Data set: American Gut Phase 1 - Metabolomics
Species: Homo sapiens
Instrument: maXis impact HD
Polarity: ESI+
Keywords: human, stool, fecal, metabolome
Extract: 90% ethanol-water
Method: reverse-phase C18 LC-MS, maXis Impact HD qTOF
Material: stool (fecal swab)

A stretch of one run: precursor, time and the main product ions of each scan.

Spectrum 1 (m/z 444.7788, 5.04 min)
[80.049, 4];[89.058, 12];[127.110, 6];[133.087, 11];[149.133, 4];[155.099, 8];[171.137, 100];[172.137, 5];[199.128, 4];[221.144, 5];[223.167, 5];[251.153, 6];[285.191, 6];[312.176, 4];[325.214, 4];[328.263, 5];[373.190, 5];[383.288, 4];[383.804, 5];[393.289, 6];[427.267, 4];[437.285, 5]

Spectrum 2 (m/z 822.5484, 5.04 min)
[89.061, 14];[117.090, 5];[133.088, 26];[171.138, 100];[172.142, 10];[173.020, 4];[189.044, 3];[195.098, 3];[221.142, 5];[408.296, 3];[417.067, 3];[452.150, 3];[518.725, 3];[519.102, 3];[547.037, 3];[573.384, 3];[667.342, 4];[706.962, 3];[765.401, 4];[806.518, 7];[818.930, 3];[822.543, 94]

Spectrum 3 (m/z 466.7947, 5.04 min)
[89.059, 15];[118.089, 7];[127.109, 6];[147.115, 26];[148.119, 11];[171.137, 100];[172.139, 9];[175.149, 7];[188.103, 9];[210.118, 6];[252.743, 12];[254.147, 13];[259.121, 10];[347.194, 6];[355.137, 9];[365.178, 8];[391.144, 12];[392.753, 7];[409.162, 13];[419.147, 8];[436.117, 7];[458.269, 8]

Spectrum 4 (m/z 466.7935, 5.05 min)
[127.114, 15];[133.086, 12];[144.075, 7];[149.090, 11];[155.111, 7];[159.118, 7];[170.843, 8];[170.944, 8];[171.137, 100];[172.142, 16];[207.133, 8];[230.147, 7];[267.188, 8];[291.167, 8];[342.192, 8];[345.241, 7];[347.178, 8];[373.134, 10];[391.144, 23];[407.199, 8];[414.168, 9];[465.206, 11]

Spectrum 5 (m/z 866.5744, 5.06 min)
[127.113, 7];[133.088, 10];[154.039, 6];[171.139, 100];[172.143, 11];[215.167, 12];[219.115, 8];[221.135, 8];[223.021, 7];[305.071, 6];[321.144, 9];[341.202, 6];[354.013, 6];[391.152, 7];[431.231, 7];[493.250, 8];[533.333, 8];[587.378, 8];[657.295, 7];[849.462, 8];[858.800, 7];[863.047, 8]

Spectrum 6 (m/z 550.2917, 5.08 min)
[95.083, 15];[116.061, 17];[131.087, 31];[133.101, 22];[147.122, 15];[157.104, 19];[165.109, 12];[171.113, 17];[173.134, 100];[231.173, 41];[233.148, 29];[251.164, 22];[308.146, 12];[308.304, 13];[351.221, 13];[411.239, 52];[433.220, 27];[471.257, 32];[473.232, 74];[493.236, 34];[547.345, 33];[548.276, 12]

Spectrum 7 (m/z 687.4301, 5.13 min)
[89.063, 11];[93.046, 11];[149.136, 10];[165.068, 13];[209.134, 14];[241.167, 11];[245.148, 12];[255.171, 10];[335.240, 16];[336.240, 14];[339.224, 10];[353.239, 43];[354.254, 36];[357.148, 16];[371.249, 16];[389.271, 100];[390.266, 18];[391.276, 15];[392.162, 13];[407.262, 12];[411.252, 24];[458.307, 10]

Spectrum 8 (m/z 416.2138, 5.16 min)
[107.083, 3];[119.085, 100];[120.088, 11];[133.062, 3];[135.079, 12];[136.085, 4];[147.066, 5];[161.134, 2];[221.155, 4];[281.140, 3];[295.009, 2];[341.195, 3];[357.128, 2];[391.145, 5];[416.219, 3]

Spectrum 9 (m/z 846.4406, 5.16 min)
[119.084, 53];[129.052, 6];[135.080, 4];[199.168, 5];[227.071, 7];[281.139, 5];[283.202, 5];[295.187, 5];[337.037, 5];[363.176, 4];[415.212, 100];[416.217, 31];[417.222, 9];[432.235, 19];[437.191, 43];[438.208, 5];[557.224, 5];[765.446, 5];[828.558, 7];[842.492, 5];[843.457, 5];[844.454, 6]

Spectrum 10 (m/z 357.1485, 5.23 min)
[81.071, 8];[91.053, 4];[92.055, 3];[93.068, 7];[105.073, 5];[171.122, 5];[190.161, 6];[209.101, 3];[244.157, 4];[267.021, 5];[267.079, 5];[287.151, 4];[314.191, 4];[315.183, 5];[322.366, 4];[323.217, 4];[331.188, 5];[332.195, 9];[332.237, 6];[334.057, 5];[355.241, 5];[357.146, 100]

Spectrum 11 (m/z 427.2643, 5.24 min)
[123.112, 6];[163.076, 6];[163.118, 7];[171.113, 7];[205.166, 9];[222.798, 9];[279.968, 6];[285.243, 100];[286.243, 35];[369.128, 6];[383.098, 5];[391.652, 7];[392.146, 6];[402.148, 7];[402.180, 5];[406.157, 7];[408.132, 6];[408.250, 17];[409.261, 6];[413.027, 6];[422.118, 6];[425.251, 10]

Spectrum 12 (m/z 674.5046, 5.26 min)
[117.087, 14];[133.072, 14];[152.975, 16];[187.124, 18];[233.173, 36];[243.285, 12];[247.162, 14];[277.095, 23];[283.239, 15];[349.258, 36];[357.147, 32];[357.279, 12];[358.148, 19];[359.150, 15];[375.161, 14];[431.216, 14];[474.245, 19];[483.353, 20];[649.300, 20];[657.482, 19];[657.954, 12];[674.509, 100]

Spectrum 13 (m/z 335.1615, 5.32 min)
[113.098, 5];[165.130, 6];[177.133, 7];[181.093, 6];[195.112, 7];[199.073, 9];[215.072, 13];[238.062, 5];[253.192, 10];[272.151, 6];[273.216, 8];[277.005, 4];[277.140, 8];[280.238, 8];[319.123, 8];[319.215, 8];[332.970, 7];[333.181, 5];[333.208, 8];[335.161, 100]

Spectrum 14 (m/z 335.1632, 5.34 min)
[109.101, 9];[124.117, 11];[133.063, 8];[135.117, 9];[159.037, 6];[163.114, 9];[182.149, 7];[195.016, 6];[197.115, 8];[224.083, 9];[227.201, 5];[240.201, 7];[242.104, 8];[278.184, 8];[335.160, 100]

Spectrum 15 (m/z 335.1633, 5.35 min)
[103.072, 6];[109.103, 6];[133.066, 7];[147.113, 7];[149.059, 5];[150.064, 4];[173.132, 5];[179.182, 6];[187.139, 7];[195.124, 5];[216.947, 4];[227.200, 11];[272.154, 4];[301.157, 4];[301.212, 6];[328.312, 4];[333.175, 5];[335.161, 100]

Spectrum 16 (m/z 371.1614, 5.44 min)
[89.062, 8];[92.061, 10];[102.068, 10];[125.056, 6];[135.119, 10];[145.102, 6];[147.080, 6];[159.115, 6];[167.086, 7];[191.138, 6];[214.065, 9];[243.212, 8];[250.192, 6];[251.110, 8];[327.202, 7];[330.159, 7];[336.041, 8];[346.229, 7];[351.307, 7];[352.242, 6];[369.228, 19];[371.161, 100]

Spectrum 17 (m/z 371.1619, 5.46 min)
[99.044, 11];[119.015, 9];[120.977, 7];[128.987, 8];[138.986, 7];[152.947, 7];[169.956, 9];[171.119, 8];[175.114, 9];[186.969, 10];[189.107, 9];[201.035, 7];[255.120, 8];[278.019, 8];[301.050, 13];[313.158, 9];[329.197, 8];[349.173, 10];[351.183, 13];[354.270, 9];[355.247, 9];[371.163, 100]

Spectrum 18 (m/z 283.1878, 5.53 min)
[84.093, 5];[121.067, 9];[121.100, 8];[131.085, 10];[133.088, 9];[152.029, 7];[154.941, 8];[184.071, 12];[186.991, 11];[189.162, 6];[191.143, 6];[219.032, 8];[228.975, 7];[235.063, 9];[262.124, 11];[266.220, 6];[271.133, 10];[278.938, 12];[283.188, 100]

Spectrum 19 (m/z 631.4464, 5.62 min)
[89.060, 5];[133.085, 4];[177.113, 2];[199.169, 100];[200.173, 12];[613.417, 15];[614.415, 5];[631.447, 14]

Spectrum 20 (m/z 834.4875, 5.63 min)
[133.086, 6];[135.110, 3];[177.111, 6];[199.171, 21];[200.175, 6];[243.190, 5];[376.270, 2];[419.306, 3];[429.248, 3];[509.274, 3];[696.585, 2];[719.491, 5];[732.550, 2];[733.560, 5];[734.582, 3];[735.547, 2];[737.504, 100];[738.507, 35];[739.507, 9];[740.510, 2];[759.538, 3];[767.477, 2]

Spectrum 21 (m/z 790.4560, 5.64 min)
[89.060, 6];[132.971, 4];[133.085, 12];[161.140, 4];[171.143, 5];[175.101, 4];[177.113, 4];[199.168, 78];[200.173, 20];[201.183, 3];[331.240, 4];[385.116, 3];[386.165, 3];[435.147, 3];[631.299, 3];[665.432, 4];[689.529, 6];[690.515, 3];[693.374, 3];[693.477, 100];[694.480, 48];[695.496, 11]

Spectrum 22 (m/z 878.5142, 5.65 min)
[89.034, 3];[131.086, 3];[133.083, 7];[135.119, 3];[164.917, 3];[313.261, 4];[357.236, 2];[475.216, 3];[488.333, 2];[557.720, 3];[611.545, 2];[735.049, 3];[760.549, 2];[763.544, 3];[776.561, 3];[777.577, 9];[778.582, 2];[781.529, 100];[782.526, 29];[783.543, 9];[784.544, 2];[873.856, 2]

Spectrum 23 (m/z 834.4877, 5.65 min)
[89.055, 3];[133.085, 4];[177.113, 3];[199.171, 10];[371.161, 2];[463.265, 2];[477.246, 3];[733.541, 4];[734.580, 2];[737.378, 2];[737.413, 5];[737.500, 100];[738.503, 41];[739.503, 9];[740.507, 2];[753.480, 2];[759.533, 3]

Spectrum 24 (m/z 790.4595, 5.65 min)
[89.060, 5];[133.084, 2];[177.111, 2];[199.169, 20];[200.173, 9];[242.791, 2];[243.147, 3];[285.181, 2];[397.237, 4];[439.237, 3];[690.545, 3];[693.371, 3];[693.479, 100];[694.404, 3];[694.481, 36];[695.474, 9];[696.498, 2];[715.533, 2];[731.337, 3];[731.387, 2];[743.335, 3];[782.488, 2]

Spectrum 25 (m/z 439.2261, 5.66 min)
[95.084, 3];[121.103, 3];[133.089, 4];[135.115, 5];[155.138, 4];[163.108, 3];[177.113, 4];[177.162, 4];[199.132, 4];[199.171, 23];[200.171, 6];[251.884, 3];[259.169, 5];[299.255, 3];[317.208, 6];[318.211, 3];[319.188, 13];[377.233, 4];[379.207, 17];[437.203, 7];[437.252, 28];[439.230, 100]

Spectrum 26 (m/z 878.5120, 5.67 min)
[89.060, 4];[177.117, 4];[181.092, 3];[199.172, 4];[258.258, 3];[263.154, 3];[337.220, 3];[379.212, 4];[397.241, 6];[490.962, 4];[538.279, 4];[670.417, 3];[684.386, 3];[699.750, 3];[777.586, 6];[778.602, 5];[781.374, 3];[781.527, 100];[782.535, 50];[783.539, 18];[784.522, 3];[803.598, 4]

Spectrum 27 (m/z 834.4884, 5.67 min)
[80.055, 3];[89.058, 5];[121.103, 2];[149.102, 2];[199.121, 2];[207.054, 2];[225.152, 2];[313.269, 2];[317.247, 2];[325.204, 2];[412.264, 2];[507.261, 3];[638.371, 2];[676.157, 3];[733.547, 6];[737.392, 3];[737.503, 100];[738.506, 32];[739.496, 9];[740.508, 5];[817.462, 2]

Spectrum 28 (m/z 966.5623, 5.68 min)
[143.092, 3];[167.106, 3];[177.103, 3];[221.141, 3];[243.998, 3];[253.114, 3];[455.297, 4];[521.251, 4];[530.185, 3];[619.318, 3];[644.010, 7];[738.082, 3];[822.912, 4];[851.576, 4];[865.634, 10];[869.490, 3];[869.581, 100];[870.591, 44];[871.588, 10];[872.600, 4];[903.142, 3];[949.552, 4]

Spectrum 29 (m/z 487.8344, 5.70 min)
[98.984, 7];[155.009, 13];[173.020, 7];[177.109, 12];[240.988, 8];[258.994, 6];[277.009, 6];[313.274, 100];[314.277, 15];[315.291, 6];[401.168, 23];[407.341, 6];[419.180, 31];[437.191, 22];[438.190, 8];[442.197, 45];[443.196, 11];[445.223, 5];[446.291, 17];[449.271, 17];[460.201, 9];[485.315, 5]

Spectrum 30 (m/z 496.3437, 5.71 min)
[86.099, 6];[89.061, 10];[131.088, 7];[133.077, 5];[184.074, 100];[185.073, 11];[199.168, 16];[235.129, 5];[244.150, 6];[258.995, 9];[351.716, 6];[366.158, 5];[375.211, 7];[385.226, 5];[401.171, 5];[437.176, 6];[444.822, 6];[446.289, 31];[446.783, 25];[481.343, 9];[494.748, 7];[496.340, 30]

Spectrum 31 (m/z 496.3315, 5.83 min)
[75.046, 5];[86.095, 9];[87.047, 6];[89.062, 5];[97.099, 5];[104.106, 33];[105.111, 6];[115.110, 6];[124.999, 9];[133.085, 9];[184.074, 100];[185.079, 8];[258.110, 12];[293.212, 6];[313.270, 10];[326.270, 6];[327.286, 7];[331.220, 5];[339.295, 7];[419.168, 8];[446.286, 14];[446.794, 6]

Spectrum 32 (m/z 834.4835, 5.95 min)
[719.497, 2];[733.550, 4];[737.505, 100];[738.507, 49];[739.507, 11];[759.541, 2];[832.549, 2]

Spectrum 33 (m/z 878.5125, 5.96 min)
[763.524, 4];[777.566, 3];[778.568, 3];[781.529, 100];[782.533, 31];[783.537, 10];[784.531, 2];[803.547, 2]

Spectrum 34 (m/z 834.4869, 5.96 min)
[133.087, 2];[167.088, 2];[177.113, 3];[719.507, 2];[733.540, 4];[737.502, 100];[738.390, 3];[738.507, 36];[739.509, 10];[740.515, 2];[753.467, 2]

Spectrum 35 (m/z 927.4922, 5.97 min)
[169.109, 3];[171.119, 3];[176.152, 3];[177.113, 5];[424.883, 3];[565.303, 4];[807.551, 9];[808.553, 3];[825.552, 17];[826.556, 55];[827.566, 20];[828.563, 9];[847.607, 9];[848.611, 3];[867.420, 4];[906.494, 3];[923.048, 3];[923.544, 4];[924.438, 4];[924.555, 5];[925.438, 10];[927.496, 100]

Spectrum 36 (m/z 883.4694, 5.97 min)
[89.060, 2];[133.084, 6];[134.087, 2];[169.198, 3];[169.964, 2];[177.112, 2];[196.086, 2];[397.209, 2];[703.328, 2];[763.513, 3];[764.522, 4];[781.526, 9];[782.531, 38];[783.539, 21];[784.535, 4];[803.572, 7];[804.584, 6];[854.767, 2];[881.423, 5];[881.499, 2];[881.553, 2];[883.467, 100]

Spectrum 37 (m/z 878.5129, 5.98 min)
[89.060, 2];[763.521, 4];[777.573, 4];[778.580, 3];[781.529, 100];[782.532, 36];[783.533, 7]

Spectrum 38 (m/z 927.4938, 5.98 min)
[133.086, 5];[219.115, 3];[253.159, 3];[277.224, 3];[385.182, 5];[627.323, 3];[685.355, 5];[747.359, 3];[763.521, 3];[805.386, 4];[807.548, 8];[808.556, 4];[809.572, 3];[825.548, 9];[826.561, 58];[827.562, 19];[828.566, 8];[847.594, 15];[848.611, 6];[922.999, 3];[925.447, 13];[927.495, 100]

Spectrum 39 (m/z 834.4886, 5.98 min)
[87.047, 2];[147.114, 2];[213.224, 2];[229.836, 2];[279.209, 3];[475.744, 3];[719.495, 3];[733.529, 3];[734.552, 2];[737.503, 100];[738.418, 3];[738.502, 41];[739.513, 7];[740.526, 3];[759.371, 3];[759.545, 4];[832.508, 2]

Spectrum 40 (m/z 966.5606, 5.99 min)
[85.106, 2];[89.058, 3];[133.086, 4];[147.066, 2];[864.615, 2];[865.640, 10];[869.581, 100];[870.589, 33];[871.584, 12];[872.590, 4];[885.543, 3];[891.624, 2];[891.666, 3];[950.550, 2];[963.585, 2]

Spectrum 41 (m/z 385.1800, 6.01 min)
[123.084, 4];[196.140, 3];[215.053, 4];[216.108, 3];[237.049, 6];[263.123, 4];[268.227, 4];[291.213, 5];[296.121, 4];[309.007, 6];[332.261, 4];[343.219, 4];[361.222, 14];[365.269, 3];[367.790, 5];[383.160, 4];[385.180, 100]

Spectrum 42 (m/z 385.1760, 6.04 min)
[93.071, 5];[106.934, 9];[118.000, 6];[125.098, 6];[133.068, 6];[143.085, 5];[148.108, 7];[175.150, 6];[183.102, 6];[189.166, 5];[199.094, 5];[229.070, 10];[238.167, 7];[263.211, 6];[321.203, 7];[333.206, 7];[343.201, 7];[349.232, 5];[382.968, 9];[383.192, 6];[383.236, 13];[385.179, 100]

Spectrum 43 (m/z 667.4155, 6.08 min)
[89.061, 81];[133.086, 100];[166.092, 15];[175.094, 17];[177.113, 37];[188.105, 17];[221.133, 16];[243.150, 23];[247.205, 23];[291.230, 27];[323.206, 15];[407.203, 19];[451.228, 16];[495.255, 16];[589.427, 26];[659.741, 27];[660.090, 19];[661.762, 24];[664.114, 22];[664.468, 36];[665.427, 47];[665.753, 51]

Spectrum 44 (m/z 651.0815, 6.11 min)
[89.059, 96];[121.066, 32];[124.082, 21];[127.146, 25];[133.086, 100];[144.076, 21];[147.081, 18];[177.114, 41];[188.104, 13];[210.118, 13];[221.137, 26];[232.128, 15];[247.205, 21];[291.233, 42];[377.243, 21];[407.200, 12];[451.230, 21];[645.079, 17];[645.406, 23];[649.096, 21];[649.426, 20];[651.083, 64]

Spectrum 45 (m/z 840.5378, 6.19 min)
[133.086, 2];[227.199, 6];[228.205, 3];[639.351, 2];[836.582, 3];[837.502, 8];[837.591, 2];[838.004, 6];[838.511, 3];[839.015, 2];[840.538, 100]

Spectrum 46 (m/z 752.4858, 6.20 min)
[89.060, 2];[133.085, 2];[177.112, 2];[227.200, 3];[228.204, 2];[551.303, 3];[748.531, 2];[749.452, 7];[749.954, 7];[750.451, 3];[750.961, 1];[752.486, 100]

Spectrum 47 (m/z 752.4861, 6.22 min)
[133.085, 2];[227.199, 3];[228.204, 3];[229.207, 1];[551.304, 3];[748.531, 2];[749.454, 3];[749.952, 3];[750.459, 2];[752.486, 100]

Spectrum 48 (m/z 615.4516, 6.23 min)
[89.060, 5];[133.086, 5];[177.112, 3];[227.200, 100];[228.204, 16];[597.421, 19];[598.424, 6];[615.450, 20]

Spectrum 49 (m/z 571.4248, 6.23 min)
[89.060, 4];[133.085, 5];[177.112, 3];[227.200, 100];[228.204, 14];[553.394, 17];[554.400, 5];[571.426, 12]

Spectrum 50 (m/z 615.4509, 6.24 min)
[89.060, 4];[133.086, 6];[177.111, 3];[227.201, 100];[228.204, 14];[597.422, 19];[598.424, 7];[615.451, 22]

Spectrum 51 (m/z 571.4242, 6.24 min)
[89.059, 4];[133.086, 4];[177.113, 2];[227.200, 100];[228.204, 15];[553.395, 18];[554.399, 6];[571.424, 12]

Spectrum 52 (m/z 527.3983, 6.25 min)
[89.059, 2];[133.086, 3];[227.200, 100];[228.204, 15];[509.368, 16];[510.372, 5];[527.397, 5]

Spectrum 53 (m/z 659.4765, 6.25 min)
[89.060, 6];[133.085, 7];[177.112, 3];[227.200, 100];[228.204, 13];[641.447, 11];[642.451, 3];[659.477, 18]

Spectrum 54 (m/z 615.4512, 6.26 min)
[89.059, 5];[133.085, 4];[177.112, 2];[227.200, 100];[228.204, 15];[597.422, 14];[598.424, 5];[615.452, 16]

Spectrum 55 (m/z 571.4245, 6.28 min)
[89.060, 3];[133.085, 5];[227.201, 100];[228.204, 14];[553.396, 17];[554.399, 6];[571.425, 12]

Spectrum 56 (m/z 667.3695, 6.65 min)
[109.099, 4];[133.085, 9];[177.111, 4];[197.149, 4];[255.234, 3];[285.269, 4];[307.262, 4];[325.270, 5];[355.144, 3];[416.215, 4];[427.284, 6];[485.324, 5];[487.306, 3];[547.321, 13];[605.324, 4];[605.357, 6];[607.342, 19];[608.350, 9];[664.381, 6];[665.323, 6];[665.389, 18];[667.368, 100]

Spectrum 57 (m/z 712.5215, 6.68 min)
[87.041, 10];[89.059, 20];[123.068, 12];[133.085, 24];[137.128, 13];[177.111, 16];[183.142, 12];[199.132, 18];[219.140, 12];[242.285, 14];[262.228, 12];[283.191, 10];[307.261, 41];[325.274, 100];[326.285, 20];[329.316, 11];[441.335, 12];[557.300, 10];[631.259, 10];[696.489, 16];[710.433, 11];[712.526, 93]

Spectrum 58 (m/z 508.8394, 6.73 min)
[85.103, 5];[89.060, 9];[117.088, 3];[133.086, 8];[135.120, 5];[177.111, 4];[188.103, 7];[210.118, 4];[211.205, 3];[221.140, 4];[232.131, 7];[254.145, 3];[255.231, 100];[256.236, 22];[257.242, 5];[279.227, 3];[328.230, 3];[447.272, 3];[500.322, 3];[500.825, 7];[507.294, 15];[508.841, 8]

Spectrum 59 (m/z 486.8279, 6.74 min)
[89.059, 8];[99.080, 4];[102.069, 4];[119.086, 4];[123.123, 4];[128.064, 4];[133.088, 6];[166.089, 5];[177.111, 7];[211.206, 4];[221.141, 4];[232.126, 7];[233.232, 5];[255.232, 100];[256.235, 31];[273.254, 4];[320.271, 4];[373.214, 8];[411.319, 4];[413.285, 3];[478.317, 4];[485.312, 11]

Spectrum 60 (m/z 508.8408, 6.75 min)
[83.085, 4];[89.059, 15];[118.087, 3];[133.083, 10];[137.051, 3];[144.077, 7];[177.109, 4];[210.117, 4];[211.207, 3];[227.201, 5];[228.205, 3];[254.141, 7];[255.189, 5];[255.231, 100];[256.233, 22];[315.212, 3];[387.244, 3];[497.864, 3];[500.329, 3];[500.824, 4];[507.299, 14];[508.840, 5]
